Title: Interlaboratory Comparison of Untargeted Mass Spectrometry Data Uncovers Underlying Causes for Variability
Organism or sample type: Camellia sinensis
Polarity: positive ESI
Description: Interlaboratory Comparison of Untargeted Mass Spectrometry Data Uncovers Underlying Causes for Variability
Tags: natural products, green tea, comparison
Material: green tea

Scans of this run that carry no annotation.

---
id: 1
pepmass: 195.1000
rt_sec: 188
mz: [72.937, 113.965, 114.949, 135.044, 138.067, 139.069, 165.089, 166.090, 177.167]
I: [16, 56, 4, 5, 100, 7, 76, 9, 6]

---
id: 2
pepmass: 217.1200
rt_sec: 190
mz: [83.049, 101.060, 111.045, 112.048, 127.076, 155.071, 156.074, 173.082, 174.085, 199.096]
I: [10, 9, 53, 4, 5, 100, 10, 67, 7, 7]

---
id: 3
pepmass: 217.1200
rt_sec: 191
mz: [111.044, 155.070, 173.081, 174.070, 177.092, 189.092, 201.091]
I: [22, 38, 29, 5, 100, 11, 6]

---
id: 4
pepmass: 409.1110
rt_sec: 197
mz: [257.045, 258.049]
I: [100, 18]

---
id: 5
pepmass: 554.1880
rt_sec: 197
mz: [205.048, 250.107, 251.110, 262.108, 383.038, 384.144]
I: [9, 100, 14, 14, 5, 13]

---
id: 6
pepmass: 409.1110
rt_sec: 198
mz: [245.045, 257.044, 258.048, 259.053]
I: [5, 100, 19, 4]

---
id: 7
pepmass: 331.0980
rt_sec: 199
mz: [137.062, 139.038, 151.076, 153.019, 154.023, 161.060, 163.075, 175.042, 179.035, 181.087, 189.091, 207.065, 227.101, 253.087, 255.099, 271.060, 285.113, 287.125, 313.140, 315.086, 316.060, 317.059]
I: [35, 11, 80, 79, 9, 9, 39, 23, 36, 22, 35, 100, 16, 9, 30, 13, 25, 28, 16, 9, 17, 10]

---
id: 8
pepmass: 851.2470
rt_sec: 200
mz: [139.040, 411.106, 423.106, 424.110, 425.086, 519.127, 520.127, 561.139, 562.144, 563.115, 681.153, 697.148, 699.155, 699.187, 700.171, 701.161, 713.185, 714.188, 715.171, 716.170, 717.167, 833.193]
I: [11, 15, 24, 11, 9, 64, 15, 58, 15, 16, 14, 15, 20, 14, 14, 9, 100, 54, 74, 35, 11, 12]

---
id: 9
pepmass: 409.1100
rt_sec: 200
mz: [245.044, 257.045, 258.047]
I: [5, 100, 16]

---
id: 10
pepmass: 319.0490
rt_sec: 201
mz: [139.039, 147.043, 151.038, 160.993, 162.991, 163.072, 167.994, 171.010, 173.026, 205.962, 207.012, 217.051, 220.031, 225.116, 233.080, 259.060, 263.057, 268.141, 274.088, 301.066, 301.096, 319.044]
I: [7, 11, 8, 7, 14, 18, 5, 9, 7, 8, 7, 23, 7, 9, 6, 9, 13, 5, 7, 9, 8, 100]

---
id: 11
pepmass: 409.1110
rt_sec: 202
mz: [245.044, 257.044, 258.049, 287.055]
I: [4, 100, 15, 5]

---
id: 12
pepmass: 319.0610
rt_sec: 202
mz: [123.047, 139.040, 147.043, 165.057, 167.034, 168.038, 217.052]
I: [11, 6, 15, 15, 100, 7, 11]

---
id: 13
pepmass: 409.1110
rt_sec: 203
mz: [257.045, 258.049, 259.053, 287.055]
I: [100, 17, 4, 7]

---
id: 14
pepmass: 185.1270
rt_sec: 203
mz: [74.092, 84.959, 88.021, 98.959, 99.967, 99.976, 100.969, 101.966, 102.954, 102.980, 114.964, 121.009, 123.055, 130.012, 133.065, 136.918, 143.977, 145.034, 145.928, 148.023, 155.052, 165.985]
I: [21, 37, 52, 36, 49, 32, 27, 18, 33, 20, 19, 18, 19, 49, 26, 17, 20, 47, 19, 100, 19, 25]

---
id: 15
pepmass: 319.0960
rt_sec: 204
mz: [123.045, 147.044, 165.054, 167.035, 168.037, 179.035, 197.045]
I: [13, 15, 16, 100, 11, 4, 6]

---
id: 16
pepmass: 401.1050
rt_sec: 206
mz: [123.046, 139.039, 140.045, 165.058, 167.034, 205.049, 207.071, 229.046, 233.046, 235.060, 236.063, 241.015, 249.038, 250.107, 263.056, 264.063, 276.010, 337.067, 355.077, 383.075, 384.146, 385.105]
I: [6, 82, 8, 8, 7, 10, 6, 7, 6, 51, 6, 6, 11, 14, 100, 6, 5, 8, 8, 12, 5, 6]

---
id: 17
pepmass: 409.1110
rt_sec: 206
mz: [245.045, 257.045, 258.047, 287.054]
I: [5, 100, 17, 5]

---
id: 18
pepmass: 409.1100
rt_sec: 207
mz: [245.044, 257.045, 258.048, 287.056]
I: [5, 100, 15, 4]

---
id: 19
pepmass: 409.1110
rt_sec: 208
mz: [245.044, 257.045, 258.049, 287.056]
I: [5, 100, 17, 5]

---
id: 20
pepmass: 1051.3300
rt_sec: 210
mz: [85.029, 145.051, 147.045, 163.062, 279.086, 291.086, 303.050, 304.054, 309.097, 310.100, 441.139, 455.153]
I: [4, 8, 37, 4, 8, 8, 43, 8, 100, 17, 16, 5]

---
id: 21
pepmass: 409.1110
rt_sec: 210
mz: [245.044, 257.045, 258.048, 287.056]
I: [6, 100, 16, 5]

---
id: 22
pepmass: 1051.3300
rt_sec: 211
mz: [145.049, 147.045, 148.049, 279.086, 291.087, 303.051, 304.055, 309.097, 310.100, 311.103, 441.141, 442.137, 455.155]
I: [10, 42, 5, 8, 8, 49, 6, 100, 19, 4, 16, 4, 6]

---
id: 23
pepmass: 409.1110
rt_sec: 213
mz: [257.045, 258.047, 287.055]
I: [100, 17, 4]

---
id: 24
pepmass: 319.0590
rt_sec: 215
mz: [123.043, 147.045, 163.074, 165.054, 167.035, 168.038, 225.112]
I: [13, 21, 5, 14, 100, 6, 4]

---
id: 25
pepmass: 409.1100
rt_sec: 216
mz: [257.044, 258.047, 287.054]
I: [100, 17, 6]

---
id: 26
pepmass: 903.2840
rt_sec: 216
mz: [85.029, 129.055, 147.045, 148.047, 291.086, 293.101, 303.049, 304.052, 309.096, 310.100, 449.107, 450.112, 455.153]
I: [10, 13, 73, 7, 17, 6, 27, 4, 100, 16, 55, 13, 13]

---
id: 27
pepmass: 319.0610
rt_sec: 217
mz: [95.069, 99.865, 101.028, 107.051, 147.041, 153.017, 162.904, 163.072, 164.981, 165.014, 165.051, 167.033, 168.041, 189.048, 193.049, 222.045, 225.110, 259.069, 259.084, 273.044, 279.046, 281.088]
I: [16, 21, 15, 19, 45, 18, 16, 41, 20, 23, 22, 100, 22, 45, 19, 15, 23, 15, 24, 22, 39, 24]

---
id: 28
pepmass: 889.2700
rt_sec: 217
mz: [85.029, 129.055, 147.045, 148.048, 165.055, 279.087, 291.086, 293.101, 303.050, 304.053, 309.097, 310.100, 441.141, 455.155]
I: [5, 8, 67, 7, 5, 10, 12, 5, 56, 10, 100, 17, 10, 5]

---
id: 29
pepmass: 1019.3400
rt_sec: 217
mz: [129.054, 139.041, 147.045, 165.056, 261.078, 279.087, 287.057, 291.087, 309.099, 310.102, 433.114, 434.116, 441.138, 455.156, 587.203]
I: [5, 4, 54, 4, 6, 11, 11, 9, 100, 20, 51, 15, 19, 7, 5]

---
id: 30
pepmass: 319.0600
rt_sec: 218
mz: [127.937, 161.971, 163.069, 167.032, 167.069, 176.029, 194.038, 196.042, 218.087, 233.041, 237.080, 237.950, 251.007, 255.905, 260.082, 272.075, 273.011, 291.063]
I: [35, 17, 50, 100, 18, 21, 25, 24, 22, 17, 17, 21, 17, 18, 22, 18, 23, 43]

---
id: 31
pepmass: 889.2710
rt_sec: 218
mz: [85.029, 129.056, 147.044, 148.049, 279.088, 291.085, 303.050, 304.044, 309.097, 310.099, 434.110, 441.140]
I: [7, 12, 64, 6, 10, 12, 49, 5, 100, 18, 4, 7]

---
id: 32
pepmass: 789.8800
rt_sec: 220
mz: [85.030, 129.055, 147.067, 153.021, 168.068, 204.087, 222.103, 332.066, 336.132, 354.137, 417.114, 490.150, 538.140, 562.679, 563.184, 563.684, 571.685, 571.703, 572.185, 625.162, 767.864, 768.343]
I: [22, 26, 9, 15, 20, 43, 11, 33, 32, 15, 11, 15, 9, 100, 67, 23, 44, 20, 20, 16, 13, 10]

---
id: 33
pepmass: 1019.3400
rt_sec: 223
mz: [85.028, 129.056, 147.045, 147.066, 148.047, 165.055, 261.074, 279.087, 287.055, 288.060, 291.087, 293.103, 309.097, 310.101, 433.113, 434.118, 441.139, 455.158]
I: [6, 9, 78, 6, 8, 4, 5, 12, 36, 6, 12, 8, 100, 16, 52, 14, 9, 6]

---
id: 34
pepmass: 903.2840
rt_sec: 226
mz: [85.029, 127.033, 129.055, 145.048, 147.045, 148.048, 163.058, 287.056, 288.055, 291.082, 292.093, 293.107, 303.048, 309.098, 310.101, 317.094, 449.109, 455.163, 545.157]
I: [7, 5, 12, 14, 60, 6, 4, 45, 11, 22, 8, 5, 22, 100, 15, 4, 23, 9, 4]

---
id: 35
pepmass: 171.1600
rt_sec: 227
mz: [71.930, 72.045, 72.936, 83.090, 88.981, 89.072, 89.941, 96.962, 97.962, 112.956, 128.951, 129.954, 130.966, 147.045]
I: [11, 45, 6, 4, 6, 70, 90, 44, 6, 100, 20, 14, 77, 5]

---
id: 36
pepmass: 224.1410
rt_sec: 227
mz: [79.055, 93.070, 97.970, 101.950, 119.049, 121.065, 141.959, 163.071, 165.055, 166.059]
I: [9, 29, 10, 12, 7, 24, 7, 5, 100, 8]

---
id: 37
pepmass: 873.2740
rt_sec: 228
mz: [85.029, 129.055, 147.045, 148.048, 165.055, 279.087, 287.055, 288.058, 291.086, 309.097, 310.100, 441.139]
I: [6, 9, 75, 7, 7, 10, 63, 9, 14, 100, 18, 9]

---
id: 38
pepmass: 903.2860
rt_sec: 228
mz: [71.049, 85.029, 129.056, 147.045, 147.069, 148.047, 287.056, 291.087, 293.102, 303.049, 304.062, 309.097, 310.100, 449.109, 450.111, 455.155]
I: [4, 10, 15, 100, 4, 9, 4, 15, 5, 30, 4, 79, 16, 57, 13, 9]

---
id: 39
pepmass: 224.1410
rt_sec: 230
mz: [58.066, 79.055, 93.070, 97.969, 101.951, 121.065, 141.937, 141.960, 163.077, 165.055, 166.061]
I: [5, 9, 29, 11, 16, 26, 5, 8, 4, 100, 12]

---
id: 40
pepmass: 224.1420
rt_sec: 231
mz: [79.054, 93.070, 97.968, 101.950, 121.065, 141.960, 165.055, 166.058]
I: [6, 35, 15, 11, 27, 8, 100, 10]

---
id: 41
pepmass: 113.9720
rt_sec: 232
mz: [58.066, 59.068, 59.077, 68.998, 72.936, 74.060, 74.937, 77.038, 89.033, 95.047, 95.078, 102.050]
I: [26, 22, 11, 13, 24, 18, 39, 100, 12, 10, 11, 16]

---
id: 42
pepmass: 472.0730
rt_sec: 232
mz: [139.039, 167.994, 168.998, 169.991, 287.055, 304.011, 305.013, 334.021, 335.025, 336.018, 454.041]
I: [27, 92, 10, 8, 8, 32, 5, 100, 20, 9, 13]

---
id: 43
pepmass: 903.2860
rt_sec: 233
mz: [85.030, 129.055, 147.045, 148.049, 165.056, 291.090, 303.051, 304.054, 309.097, 449.108, 450.112, 451.115]
I: [6, 4, 58, 5, 5, 5, 37, 8, 18, 100, 25, 4]

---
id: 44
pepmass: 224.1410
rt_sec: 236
mz: [58.065, 60.081, 79.055, 93.070, 97.970, 101.950, 119.048, 121.065, 141.961, 165.055, 166.059]
I: [5, 4, 7, 31, 13, 17, 5, 37, 6, 100, 6]

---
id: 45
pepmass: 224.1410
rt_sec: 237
mz: [79.056, 93.071, 97.969, 101.951, 119.049, 121.066, 141.960, 165.055, 166.060]
I: [6, 25, 13, 19, 5, 33, 9, 100, 10]

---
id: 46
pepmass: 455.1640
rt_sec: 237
mz: [123.045, 139.040, 147.044, 304.010, 305.013, 306.007, 316.015, 318.004, 438.041]
I: [5, 16, 7, 100, 20, 11, 22, 5, 5]

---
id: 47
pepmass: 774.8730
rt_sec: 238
mz: [85.029, 129.055, 147.065, 204.089, 239.096, 279.105, 332.066, 336.127, 437.344, 475.151, 481.658, 482.159, 482.185, 538.671, 547.676, 548.178, 548.683, 549.174, 556.683, 557.182, 557.681, 701.821]
I: [9, 14, 11, 15, 8, 7, 17, 16, 7, 13, 24, 10, 9, 5, 100, 45, 22, 7, 15, 10, 6, 7]

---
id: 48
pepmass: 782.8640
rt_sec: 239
mz: [71.047, 85.026, 97.104, 129.055, 138.052, 138.063, 168.064, 186.073, 204.088, 215.995, 239.094, 333.021, 336.129, 354.148, 437.337, 438.343, 465.072, 490.146, 547.661, 555.680, 556.177, 611.122]
I: [19, 37, 15, 35, 20, 15, 47, 17, 100, 16, 19, 15, 55, 19, 16, 16, 36, 25, 15, 65, 38, 30]

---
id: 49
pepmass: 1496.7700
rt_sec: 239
mz: [168.066, 204.087, 222.098, 336.130, 337.132, 350.145, 354.140, 355.143, 482.188, 483.190, 500.197, 808.485]
I: [13, 36, 13, 100, 14, 5, 37, 6, 34, 8, 9, 6]

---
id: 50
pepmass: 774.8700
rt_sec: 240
mz: [115.039, 138.056, 168.064, 186.076, 204.085, 205.089, 222.096, 225.072, 243.086, 276.019, 279.110, 336.127, 354.134, 408.063, 437.338, 465.067, 540.660, 548.179, 554.112, 597.103, 767.836, 768.350]
I: [16, 12, 39, 18, 100, 13, 17, 17, 13, 18, 13, 56, 13, 15, 13, 21, 16, 12, 11, 31, 20, 12]

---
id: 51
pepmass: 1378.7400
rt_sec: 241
mz: [168.066, 204.087, 222.098, 336.129, 337.132, 350.144, 354.140, 355.143, 437.342, 482.187, 483.190, 500.198]
I: [14, 45, 18, 100, 15, 6, 46, 6, 4, 29, 7, 9]

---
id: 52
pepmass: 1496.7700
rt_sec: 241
mz: [168.066, 204.087, 222.097, 336.129, 337.132, 350.145, 354.139, 355.142, 482.187, 483.190, 500.198, 808.486]
I: [13, 37, 12, 100, 15, 6, 36, 6, 33, 7, 9, 6]

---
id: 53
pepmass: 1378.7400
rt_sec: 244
mz: [168.065, 204.087, 205.090, 222.097, 336.128, 337.131, 350.145, 354.140, 355.143, 437.343, 482.187, 483.192, 500.198, 628.245]
I: [15, 55, 6, 20, 100, 15, 8, 48, 7, 5, 40, 8, 9, 5]

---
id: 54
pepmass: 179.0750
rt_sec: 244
mz: [56.943, 91.057, 93.976, 95.973, 96.965, 97.969, 97.993, 98.961, 98.982, 100.957, 105.069, 108.961, 109.969, 116.974, 118.087, 123.045, 124.047, 136.023, 139.988, 141.959, 160.091, 164.039]
I: [6, 5, 9, 8, 7, 84, 13, 100, 6, 33, 5, 6, 5, 5, 9, 6, 5, 14, 11, 31, 9, 56]

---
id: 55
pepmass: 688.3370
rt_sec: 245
mz: [85.030, 111.042, 115.034, 129.057, 226.077, 243.087, 275.118, 293.128, 377.071, 388.112, 395.104, 419.331, 437.347, 452.053, 461.141, 461.650, 462.147, 470.146, 523.137, 553.219, 622.287, 685.366]
I: [28, 11, 11, 35, 12, 13, 10, 15, 28, 42, 28, 14, 11, 11, 100, 23, 26, 33, 15, 16, 24, 17]

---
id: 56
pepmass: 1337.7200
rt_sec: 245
mz: [111.045, 129.055, 147.065, 225.078, 239.090, 243.085, 257.102, 273.096, 275.112, 279.108, 280.111, 293.122, 294.127, 309.118, 389.146, 425.170, 437.343, 441.161, 455.175, 455.353, 456.352, 601.415]
I: [12, 12, 14, 19, 21, 25, 23, 18, 14, 60, 10, 100, 10, 40, 16, 10, 25, 12, 13, 66, 24, 13]

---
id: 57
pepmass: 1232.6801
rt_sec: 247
mz: [138.056, 168.067, 186.076, 204.087, 205.090, 222.097, 336.129, 337.132, 350.147, 354.140, 355.144, 437.342, 482.188, 483.190, 500.197]
I: [5, 18, 4, 53, 5, 13, 100, 16, 6, 44, 6, 5, 38, 7, 5]

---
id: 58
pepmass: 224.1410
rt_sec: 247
mz: [58.066, 60.081, 79.055, 91.058, 93.071, 97.970, 101.949, 121.065, 138.973, 141.960, 165.055, 166.059, 182.962]
I: [5, 4, 11, 5, 33, 10, 12, 39, 4, 10, 100, 13, 5]

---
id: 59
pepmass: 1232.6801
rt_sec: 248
mz: [138.056, 168.067, 204.087, 205.093, 222.097, 336.129, 337.132, 350.143, 354.140, 355.144, 482.187, 483.187, 500.194]
I: [5, 17, 46, 5, 13, 100, 15, 6, 38, 5, 41, 7, 5]

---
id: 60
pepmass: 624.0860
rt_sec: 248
mz: [136.024, 139.044, 153.019, 167.996, 287.042, 287.056, 304.009, 319.027, 334.019, 335.024, 336.027, 454.039, 455.044, 456.050, 472.057, 486.032, 487.034, 488.028]
I: [16, 7, 6, 24, 7, 10, 10, 12, 67, 12, 5, 100, 28, 6, 12, 82, 19, 12]

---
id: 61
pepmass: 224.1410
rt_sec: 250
mz: [60.081, 79.055, 93.070, 97.969, 101.951, 119.050, 121.065, 165.055, 166.058]
I: [4, 11, 26, 13, 11, 6, 29, 100, 9]

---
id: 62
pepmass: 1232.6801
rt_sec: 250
mz: [138.058, 168.066, 186.079, 204.086, 205.091, 222.097, 336.129, 337.134, 350.146, 354.140, 355.143, 437.338, 482.186, 500.199]
I: [4, 20, 5, 51, 5, 25, 100, 14, 7, 68, 13, 10, 16, 4]

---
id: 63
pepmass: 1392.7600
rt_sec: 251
mz: [168.066, 204.087, 205.089, 222.097, 336.130, 350.144, 351.148, 368.157, 437.337, 496.201, 497.205, 514.211]
I: [12, 62, 5, 25, 5, 100, 13, 34, 6, 19, 5, 8]
